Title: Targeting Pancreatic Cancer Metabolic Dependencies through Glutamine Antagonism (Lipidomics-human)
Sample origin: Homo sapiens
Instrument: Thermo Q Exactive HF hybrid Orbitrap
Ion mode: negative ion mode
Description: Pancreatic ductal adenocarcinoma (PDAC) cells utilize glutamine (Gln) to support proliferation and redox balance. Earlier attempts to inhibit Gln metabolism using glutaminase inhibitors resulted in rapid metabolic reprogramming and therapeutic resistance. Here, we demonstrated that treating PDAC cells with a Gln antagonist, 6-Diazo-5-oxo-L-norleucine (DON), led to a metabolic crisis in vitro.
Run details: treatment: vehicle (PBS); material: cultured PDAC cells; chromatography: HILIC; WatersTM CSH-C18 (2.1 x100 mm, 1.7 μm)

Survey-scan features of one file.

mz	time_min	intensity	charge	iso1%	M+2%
249.0210	11.32	4.0e4	-	-	-
90.9856	11.32	3.4e4	-	-	-
319.0255	11.32	3.3e4	-	-	-
197.9745	11.32	2.8e4	-	-	-
313.1122	11.32	1.8e4	-	-	-
123.6792	11.32	1.8e4	-	-	-
366.0040	11.32	1.8e4	-	-	-
125.0051	11.35	5.1e4	-	-	-
175.0238	11.35	4.1e4	-	-	-
157.1224	11.35	3.2e4	-	-	-
469.0362	11.35	2.9e4	-	-	-
107.9331	11.35	2.8e4	-	-	-
193.0344	11.35	2.6e4	-	-	-
74.0235	11.35	2.4e4	-	-	-
406.9010	11.35	2.2e4	-	-	-
121.5277	11.37	9.1e4	-	-	-
344.0222	11.37	8.5e4	-	-	-
453.0716	11.37	7.5e4	-	-	-
77.7747	11.37	6.8e4	-	-	-
121.4824	11.37	6.3e4	-	-	-
77.7858	11.37	4.3e4	-	-	-
466.1220	11.37	4.1e4	-	-	-
121.4604	11.37	3.4e4	-	-	-
191.0182	11.37	2.8e4	-	-	-
143.0447	11.37	2.7e4	-	-	-
125.0030	11.37	2.5e4	-	-	-
163.9983	11.37	1.8e4	-	-	-
299.0243	11.37	1.8e4	-	-	-
77.7753	11.40	7.6e4	-	-	-
77.7526	11.40	6.7e4	-	-	-
77.7408	11.40	4.5e4	-	-	-
111.0072	11.40	2.2e4	-	-	-
350.0389	11.40	2.1e4	-	-	-
204.0503	11.40	1.8e4	-	-	-
169.0969	11.40	1.8e4	-	-	-
406.0005	11.42	5.8e4	-	-	-
243.0613	11.42	4.8e4	-	-	-
200.0555	11.42	4.8e4	-	-	-
94.9915	11.42	3.7e4	-	-	-
228.0979	11.42	3.0e4	-	-	-
475.0532	11.42	2.5e4	-	-	-
265.0823	11.42	1.8e4	-	-	-
77.7875	11.44	4.5e4	-	-	-
143.0449	11.44	4.3e4	-	-	-
325.9897	11.44	4.3e4	-	-	-
304.8096	11.44	4.1e4	-	-	-
307.3504	11.44	3.9e4	-	-	-
330.0613	11.44	3.0e4	-	-	-
324.0924	11.44	2.7e4	-	-	-
651.1062	11.44	2.3e4	-	-	-
121.5101	11.44	1.9e4	-	-	-
458.1496	11.44	1.9e4	-	-	-
145.0301	11.46	6.7e4	-	-	-
341.1077	11.46	5.0e4	-	-	-
486.0177	11.46	4.9e4	-	-	-
127.8958	11.46	2.6e4	-	-	-
92.0240	11.46	1.9e4	-	-	-
675.0705	11.46	1.9e4	-	-	-
135.5394	11.46	1.8e4	-	-	-
77.7862	11.48	8.8e4	-	-	-
382.0991	11.48	8.0e4	-	-	-
613.1575	11.48	5.4e4	-	-	-
240.9431	11.48	3.7e4	-	-	-
77.7864	11.48	3.1e4	-	-	-
129.5394	11.48	2.9e4	-	-	-
96.9259	11.48	2.5e4	-	-	-
109.0393	11.48	2.4e4	-	-	-
260.0879	11.48	2.3e4	-	-	-
227.2008	11.48	1.8e4	-	-	-
293.0416	11.51	6.9e4	-	-	-
147.0411	11.51	6.8e4	-	-	-
635.1400	11.51	6.8e4	1	28	-
116.9331	11.51	5.0e4	-	-	-
305.0442	11.51	4.3e4	-	-	-
273.0914	11.51	4.2e4	-	-	-
77.7298	11.51	4.0e4	-	-	-
107.9326	11.51	3.8e4	-	-	-
160.0058	11.51	3.4e4	-	-	-
309.0831	11.51	3.0e4	-	-	-
673.0869	11.51	2.6e4	-	-	-
330.0533	11.51	2.4e4	-	-	-
220.2020	11.51	2.3e4	-	-	-
77.7912	11.51	2.1e4	-	-	-
86.9690	11.51	1.9e4	-	-	-
214.8317	11.51	1.8e4	-	-	-
254.0772	11.53	9.8e4	-	-	-
121.4616	11.53	8.9e4	-	-	-
77.7409	11.53	8.7e4	-	-	-
107.0648	11.53	7.6e4	-	-	-
497.0911	11.53	6.1e4	-	-	-
245.9701	11.53	5.0e4	-	-	-
152.0921	11.53	4.3e4	-	-	-
77.7802	11.53	3.6e4	-	-	-
304.0616	11.53	3.5e4	-	-	-
121.5390	11.53	3.4e4	-	-	-
131.0456	11.53	3.3e4	-	-	-
121.4403	11.53	3.3e4	-	-	-
147.0286	11.53	3.1e4	-	-	-
77.7691	11.53	2.5e4	-	-	-
76.9811	11.53	2.4e4	-	-	-
77.7187	11.53	2.3e4	-	-	-
77.7977	11.53	2.1e4	-	-	-
77.7575	11.53	2.1e4	-	-	-
77.7388	11.53	2.1e4	-	-	-
77.7616	11.53	1.8e4	-	-	-
121.5500	11.55	8.4e4	-	-	-
107.0654	11.55	7.6e4	-	-	-
183.9695	11.55	5.9e4	-	-	-
329.0607	11.55	5.2e4	-	-	-
486.2005	11.55	4.5e4	-	-	-
106.0396	11.55	4.4e4	-	-	-
77.7637	11.55	3.7e4	-	-	-
151.0548	11.55	3.1e4	-	-	-
129.0182	11.55	2.8e4	-	-	-
121.5117	11.55	2.4e4	-	-	-
77.7697	11.55	2.3e4	-	-	-
284.2669	11.55	2.2e4	-	-	-
475.1104	11.55	1.9e4	-	-	-
125.2348	11.55	1.9e4	-	-	-
77.7464	11.55	1.9e4	-	-	-
486.0238	11.57	9.8e4	-	-	-
191.0188	11.57	7.8e4	-	-	-
183.9701	11.57	6.8e4	-	-	-
114.9350	11.57	5.8e4	-	-	-
370.9876	11.57	4.8e4	-	-	-
77.7811	11.57	4.7e4	-	-	-
157.1223	11.57	4.5e4	-	-	-
513.0567	11.57	4.4e4	-	-	-
147.0422	11.57	4.3e4	-	-	-
70.0285	11.57	4.3e4	-	-	-
121.5178	11.57	3.7e4	-	-	-
184.0006	11.57	3.1e4	-	-	-
208.0193	11.57	2.9e4	-	-	-
177.0326	11.57	2.9e4	-	-	-
77.7791	11.57	2.7e4	-	-	-
354.0602	11.57	2.6e4	-	-	-
239.1392	11.57	2.6e4	-	-	-
327.9960	11.57	2.2e4	-	-	-
77.8093	11.57	1.9e4	-	-	-
102.0364	11.59	9.7e4	-	-	-
94.9629	11.59	9.1e4	-	-	-
121.5496	11.59	8.6e4	-	-	-
491.0749	11.59	7.9e4	-	-	-
353.0262	11.59	7.0e4	-	-	-
77.7866	11.59	6.3e4	-	-	-
130.0233	11.59	6.3e4	-	-	-
121.5163	11.59	4.1e4	-	-	-
220.1777	11.59	4.0e4	-	-	-
71.0125	11.59	3.8e4	-	-	-
71.0121	11.59	3.7e4	-	-	-
233.1536	11.59	3.4e4	-	-	-
174.5424	11.59	3.3e4	-	-	-
77.7970	11.59	3.2e4	-	-	-
110.9839	11.59	3.0e4	-	-	-
129.0177	11.59	2.7e4	-	-	-
77.7192	11.59	2.5e4	-	-	-
321.0938	11.59	2.4e4	-	-	-
86.9684	11.59	2.4e4	-	-	-
77.7682	11.59	2.3e4	-	-	-
207.9583	11.59	2.3e4	-	-	-
121.5945	11.59	2.2e4	-	-	-
225.9692	11.59	2.1e4	-	-	-
74.9926	11.59	2.1e4	-	-	-
77.7655	11.59	2.1e4	-	-	-
216.0629	11.59	1.9e4	-	-	-
305.8839	11.59	1.9e4	-	-	-
344.0313	11.59	1.9e4	-	-	-
336.8975	11.59	1.8e4	-	-	-
130.0224	11.62	9.1e4	-	-	-
273.9653	11.62	8.3e4	-	-	-
337.0616	11.62	6.6e4	-	-	-
145.6269	11.62	6.4e4	-	-	-
146.4641	11.62	6.1e4	-	-	-
238.9464	11.62	4.9e4	-	-	-
77.7298	11.62	4.8e4	-	-	-
485.8426	11.62	4.5e4	-	-	-
88.0241	11.62	4.0e4	-	-	-
77.7507	11.62	3.9e4	-	-	-
121.4400	11.62	3.9e4	-	-	-
113.9961	11.62	3.3e4	-	-	-
121.5234	11.62	3.3e4	-	-	-
241.9952	11.62	2.8e4	-	-	-
77.7783	11.62	2.5e4	-	-	-
121.5375	11.62	2.5e4	-	-	-
77.7729	11.62	2.4e4	-	-	-
121.5726	11.62	2.3e4	-	-	-
121.4785	11.62	2.2e4	-	-	-
77.7568	11.62	2.1e4	-	-	-
80.0105	11.62	2.1e4	-	-	-
174.5856	11.64	1.0e5	-	-	-
77.7873	11.64	9.1e4	-	-	-
121.4632	11.64	8.5e4	-	-	-
148.0503	11.64	7.3e4	-	-	-
121.5075	11.64	5.6e4	-	-	-
103.0583	11.64	5.4e4	-	-	-
198.9535	11.64	3.8e4	-	-	-
359.0401	11.64	3.6e4	-	-	-
77.7983	11.64	3.2e4	-	-	-
365.0566	11.64	3.0e4	-	-	-
93.4763	11.64	2.5e4	-	-	-
